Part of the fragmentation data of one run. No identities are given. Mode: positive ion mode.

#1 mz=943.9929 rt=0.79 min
943.9926:100 934.6506:3 901.9402:7 894.6546:8 685.0710:5 565.9269:4 480.4523:10 120.1412:3

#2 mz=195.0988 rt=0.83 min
195.1010:100 195.0490:7 194.1106:20

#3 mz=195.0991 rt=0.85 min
195.1053:100 195.0687:16

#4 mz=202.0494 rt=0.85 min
202.0475:100 188.1913:20 167.0705:5 156.1788:36

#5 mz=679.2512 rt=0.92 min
599.9713:3 568.9485:2 508.8909:3 463.1193:2 458.9495:2 427.1497:2 405.1181:2 367.1426:6 366.1438:13 366.0176:2 365.2004:3 365.1359:100 363.0112:3 355.1660:2 338.1133:9 338.0950:8 338.0273:3 337.1008:60 337.0126:5 332.7824:2 320.9811:2 287.0362:3 223.0994:3 138.9943:4

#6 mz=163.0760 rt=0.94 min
163.0784:100 105.1456:4 105.0352:28

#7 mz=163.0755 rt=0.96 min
137.9673:12 105.0354:100 87.8750:12

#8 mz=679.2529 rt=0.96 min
673.1871:7 654.0801:3 639.2560:3 620.0216:2 498.0601:3 474.8110:2 418.8048:3 393.1413:3 377.1032:3 368.1602:2 367.1489:5 367.0980:4 366.1383:26 365.1297:100 365.0408:5 339.9007:2 339.1206:3 338.1142:10 337.1092:50 337.0416:3 336.0591:5 324.0604:5 298.0649:4 269.1123:5 217.0207:2 198.9672:2 163.0762:5 122.9833:2

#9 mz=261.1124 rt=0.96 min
245.0709:39 233.0645:64 221.1473:64 203.0364:70 197.1972:34 183.1366:88 171.1187:100

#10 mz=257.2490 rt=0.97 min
257.2460:100 247.2823:5 239.1447:14 230.0930:8 219.0626:16 203.1895:36 167.1456:26 167.0749:26 163.0750:18 161.0900:20 134.9683:16 131.1011:20 117.1025:17 105.0068:18

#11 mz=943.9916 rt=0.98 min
934.9317:35 901.9943:50 901.7459:47 854.3317:60 787.9825:87 775.1057:53 770.1118:47 708.3043:42 659.0739:38 598.8475:47 542.8627:45 525.9466:50 424.6635:77 404.7040:32 365.1315:77 337.0876:67 233.0850:78 195.0665:100 181.0799:77

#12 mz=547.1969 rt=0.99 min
487.3311:6 365.1404:4 350.4067:2 339.1148:10 338.0988:14 337.4085:2 337.1079:100 337.0437:4 337.0124:6 329.2456:5 267.9960:7 237.1087:9 234.0808:6 233.0818:53 227.1981:7 223.0959:5 163.0789:12 154.9033:2

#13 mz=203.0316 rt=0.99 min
185.0852:35 184.0301:100 179.0300:85 169.0741:88

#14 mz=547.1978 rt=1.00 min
542.8128:2 531.0772:5 497.0566:5 469.0548:8 341.1999:4 339.1063:6 338.1150:23 338.0821:14 337.6956:11 337.1007:100 337.0395:11 233.0827:7 233.0565:6 217.0807:11

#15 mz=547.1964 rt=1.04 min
522.4613:9 438.1627:4 431.9358:4 413.0884:4 339.1104:8 339.0668:2 338.3021:3 338.1136:18 338.0962:21 338.0580:4 337.1024:100 337.0630:11 337.0066:5 336.9750:4 335.0041:2 311.2578:4 250.1535:4 247.0730:4 233.0748:11 233.0030:4 207.0653:3 190.0213:4

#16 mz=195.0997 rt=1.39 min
195.0995:100 138.4665:18

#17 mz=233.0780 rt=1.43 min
199.0978:61 187.0815:88 183.0983:75 177.9306:100 171.0806:67 163.0234:62

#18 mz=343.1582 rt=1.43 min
341.1846:5 341.0592:7 332.8823:10 259.1867:9 254.0792:9 221.0419:5 199.0450:8 164.0794:25 163.0744:100 163.0356:17 106.0074:8 105.0359:21

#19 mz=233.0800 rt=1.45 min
233.0822:100 179.1104:21

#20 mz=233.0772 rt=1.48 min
233.0737:100 133.0781:16

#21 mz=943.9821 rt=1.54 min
943.9946:100 927.3765:3 919.7063:2 913.7808:3 761.1316:5 685.0816:4 664.0283:9 659.9820:10 643.8792:7 614.7971:4 603.2255:3 573.9780:7 563.9163:6 508.8950:5 461.0247:4 459.1015:9 452.8247:9 405.1313:12 390.9109:7 307.1692:6 239.0296:7 227.9783:5 225.9462:3

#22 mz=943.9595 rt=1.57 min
927.8920:6 883.7664:14 729.3438:11 623.2524:34 580.9626:26 508.0077:36 484.5862:13 458.0701:15 457.0750:16 413.2526:15 357.4384:9 352.9093:100

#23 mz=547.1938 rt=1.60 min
518.9394:4 482.9969:4 409.9207:6 409.0558:4 365.1284:9 339.0942:6 338.1071:27 337.1064:100 336.7099:5 283.0272:3 233.0816:39 233.0472:3 233.0138:6 92.9462:4

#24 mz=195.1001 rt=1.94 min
195.0982:100 195.0691:23 194.1125:12

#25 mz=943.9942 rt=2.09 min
943.9927:100 938.4432:8 911.0094:9 854.1849:12 816.8637:5 816.1434:5 791.9177:11 787.2899:11 728.9478:7 657.9899:10 651.0655:9 618.7680:13 603.0920:7 586.2594:16 579.2192:11 573.0717:7 570.9456:9 541.0730:11 472.8563:10 464.0629:5 404.7896:8 401.0165:12 392.9004:8 381.0042:19 337.0967:15 235.0159:5 217.0780:11 195.0990:18 189.0698:9 182.7999:9

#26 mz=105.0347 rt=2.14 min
105.0337:100 77.0405:14

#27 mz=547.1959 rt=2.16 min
523.9778:5 512.2202:4 511.1667:4 437.2520:6 389.9121:2 365.1417:5 355.0906:6 339.1081:5 338.1118:25 337.3302:4 337.1041:100 337.0251:6 337.0100:4 328.9557:5 259.1191:5 233.0792:19 233.0416:5 151.9835:4

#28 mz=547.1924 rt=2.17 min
545.1591:2 513.2097:4 511.1556:3 473.9238:4 401.1950:2 390.4562:5 377.1492:3 375.1035:3 365.1318:3 365.0995:3 353.0853:3 352.8462:2 339.1081:8 338.1145:18 337.1641:3 337.1040:100 330.9752:5 280.8700:4 235.0661:5 234.0777:2 233.0822:28 223.0921:4 213.0495:2 131.9795:3 115.0398:3

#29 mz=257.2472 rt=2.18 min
257.2508:100 247.0932:15 239.1154:7 235.0737:6 229.0597:27 223.0900:15 187.0353:19 181.1602:9 163.0816:37 125.0572:5 122.1016:7 111.1147:28 109.0975:34 85.0289:26

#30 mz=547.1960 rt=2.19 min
545.0812:2 526.9960:5 523.9391:3 498.7857:3 479.3168:4 475.0862:3 453.9343:2 407.0756:4 407.0375:2 391.1364:6 384.6877:3 347.9161:4 340.0629:3 339.1237:9 339.0950:6 338.8562:2 338.1079:27 338.0566:13 337.1065:100 337.0429:7 334.8918:3 273.0251:3 239.0914:5 234.0719:6 233.0800:20 220.1169:4 118.9782:4

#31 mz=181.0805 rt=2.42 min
181.0825:100 177.9840:14 159.9688:26 157.9754:12 141.9622:15 107.0071:4

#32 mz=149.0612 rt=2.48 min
149.0604:100 106.0362:3 105.0365:13

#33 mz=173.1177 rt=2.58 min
173.1204:100 155.1067:46 150.0132:35 148.0192:25 120.0914:15

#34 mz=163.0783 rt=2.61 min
144.0692:46 105.0333:100 105.0112:39

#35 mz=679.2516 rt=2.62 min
367.1493:4 366.1373:23 365.1336:100 365.0717:3 365.0342:7 364.2125:2 339.1066:2 338.1094:15 337.1042:61 291.0527:2 244.0870:2 163.0569:2

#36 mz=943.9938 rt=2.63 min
943.9927:100 941.5266:5 928.9178:3 923.9574:6 902.9962:5 886.7772:8 866.1791:9 790.1137:9 717.1917:5 685.9531:5 656.9247:12 601.3940:8 598.9738:5 598.8342:5 596.1409:3 545.9409:5 540.8495:6 467.1323:7 457.8121:4 453.8976:9 453.0195:7 438.9534:7 374.9784:6 353.2257:4 338.0991:6 337.1173:7 309.0359:11 302.2152:9 217.0928:7

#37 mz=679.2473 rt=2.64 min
367.1464:6 366.1418:28 365.1381:100 365.0428:2 338.1153:6 338.0716:4 337.1024:58 337.0377:6

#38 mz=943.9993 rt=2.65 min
943.9908:100 941.5163:3 940.9035:5 903.0175:3 754.9118:3 720.4442:5 715.2387:3 686.9668:4 631.1765:5 616.7476:6 581.0783:3 575.2373:8 548.6036:4 522.9473:5 515.1005:7 504.9685:10 487.1266:5 464.1184:4 413.9058:5 406.0894:8 397.9380:6 337.0878:5 308.7928:2 261.1012:7

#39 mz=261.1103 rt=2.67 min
243.2107:100 236.9431:47 227.0702:75 221.0892:71 215.0177:86 203.0245:82 196.9207:82 113.0597:75

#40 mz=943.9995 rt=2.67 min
943.9907:100 855.9337:3 670.2200:6 642.9930:8 633.0477:4 630.8778:9 624.9730:8 624.6934:8 623.2419:7 621.9227:5 593.2126:5 581.9749:4 579.1859:7 570.0401:5 548.1337:8 496.7354:8 453.1351:8 376.1177:6 365.1427:7 364.1935:6 345.9780:4 337.1064:14 231.1025:6

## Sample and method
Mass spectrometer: maXis
This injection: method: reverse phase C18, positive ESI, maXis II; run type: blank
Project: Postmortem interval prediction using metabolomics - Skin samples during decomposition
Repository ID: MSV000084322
